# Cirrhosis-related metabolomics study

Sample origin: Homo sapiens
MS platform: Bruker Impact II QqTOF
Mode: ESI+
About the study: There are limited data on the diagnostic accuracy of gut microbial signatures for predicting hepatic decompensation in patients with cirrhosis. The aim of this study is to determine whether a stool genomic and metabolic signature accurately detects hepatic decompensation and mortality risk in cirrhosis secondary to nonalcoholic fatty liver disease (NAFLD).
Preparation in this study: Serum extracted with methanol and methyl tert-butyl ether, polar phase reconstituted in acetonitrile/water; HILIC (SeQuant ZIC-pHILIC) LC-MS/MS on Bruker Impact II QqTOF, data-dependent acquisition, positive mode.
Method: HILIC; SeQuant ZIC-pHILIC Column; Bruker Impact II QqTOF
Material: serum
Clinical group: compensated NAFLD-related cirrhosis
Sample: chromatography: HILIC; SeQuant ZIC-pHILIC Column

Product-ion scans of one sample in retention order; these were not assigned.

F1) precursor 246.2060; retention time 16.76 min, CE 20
large, over 30%: 246.2041.

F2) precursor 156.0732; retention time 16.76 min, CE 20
large, over 30%: 98.9759 110.0699.

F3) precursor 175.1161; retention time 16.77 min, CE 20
large, over 30%: 70.0649 175.1183.

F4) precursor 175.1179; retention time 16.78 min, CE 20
large, over 30%: 70.0653.

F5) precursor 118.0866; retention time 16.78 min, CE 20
large, over 30%: 70.0649 118.0858.

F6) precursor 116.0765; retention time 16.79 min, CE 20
large, over 30%: 70.0650.

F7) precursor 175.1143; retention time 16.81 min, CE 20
large, over 30%: 70.0651 116.0707. medium, 5 to 30%: 175.1157.

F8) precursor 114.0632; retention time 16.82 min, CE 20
large, over 30%: 70.0652.

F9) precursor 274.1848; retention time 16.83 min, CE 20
large, over 30%: 98.9752 157.0137 274.1866.

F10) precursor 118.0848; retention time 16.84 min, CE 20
large, over 30%: 70.0651 118.0853.

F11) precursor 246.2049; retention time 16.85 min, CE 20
large, over 30%: 246.2060.

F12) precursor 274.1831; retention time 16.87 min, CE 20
large, over 30%: 72.0808 98.9759.

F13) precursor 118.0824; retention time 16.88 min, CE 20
large, over 30%: 70.0650 118.0846.

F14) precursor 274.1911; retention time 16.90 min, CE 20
large, over 30%: 72.0811 98.9749 116.9850 274.1882.

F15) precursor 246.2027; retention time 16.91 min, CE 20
large, over 30%: 246.2059. medium, 5 to 30%: 88.0754.

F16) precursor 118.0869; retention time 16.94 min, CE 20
large, over 30%: 70.0657 118.0852.

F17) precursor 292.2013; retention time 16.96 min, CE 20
large, over 30%: 118.0853 175.1179.

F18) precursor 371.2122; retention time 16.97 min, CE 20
large, over 30%: 197.0978.

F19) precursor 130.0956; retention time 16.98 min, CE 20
large, over 30%: 70.0653. medium, 5 to 30%: 116.0699.

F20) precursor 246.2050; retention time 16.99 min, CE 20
large, over 30%: 246.2053.

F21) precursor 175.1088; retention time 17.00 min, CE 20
large, over 30%: 70.0653. medium, 5 to 30%: 116.0699 130.0958. small, up to 5%: 71.0686 112.0866 158.0911.

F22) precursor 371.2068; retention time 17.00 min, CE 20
large, over 30%: 197.0991.

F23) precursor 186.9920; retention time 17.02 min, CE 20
large, over 30%: 104.9928.

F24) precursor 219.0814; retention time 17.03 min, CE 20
large, over 30%: 98.9753.

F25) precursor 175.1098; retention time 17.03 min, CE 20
large, over 30%: 70.0650. medium, 5 to 30%: 116.0701 130.0956 158.0907. small, up to 5%: 71.0685 72.0809.

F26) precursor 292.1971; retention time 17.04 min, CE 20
large, over 30%: 118.0856 175.1172.

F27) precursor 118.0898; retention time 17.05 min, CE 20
large, over 30%: 118.0851.

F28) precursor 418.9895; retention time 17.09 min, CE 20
large, over 30%: 104.9924 186.9932 254.9823 268.9975. medium, 5 to 30%: 90.9764 172.9771. small, up to 5%: 270.0027.

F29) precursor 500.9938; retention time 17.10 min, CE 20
large, over 30%: 104.9926 186.9931 254.9821 268.9979 418.9883. medium, 5 to 30%: 172.9779 336.9868 351.0033 433.0045 500.9890.

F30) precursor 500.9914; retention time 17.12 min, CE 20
large, over 30%: 104.9926 186.9931 254.9825 268.9982 418.9894. medium, 5 to 30%: 172.9770 336.9850 351.0030 433.0061 500.9949.
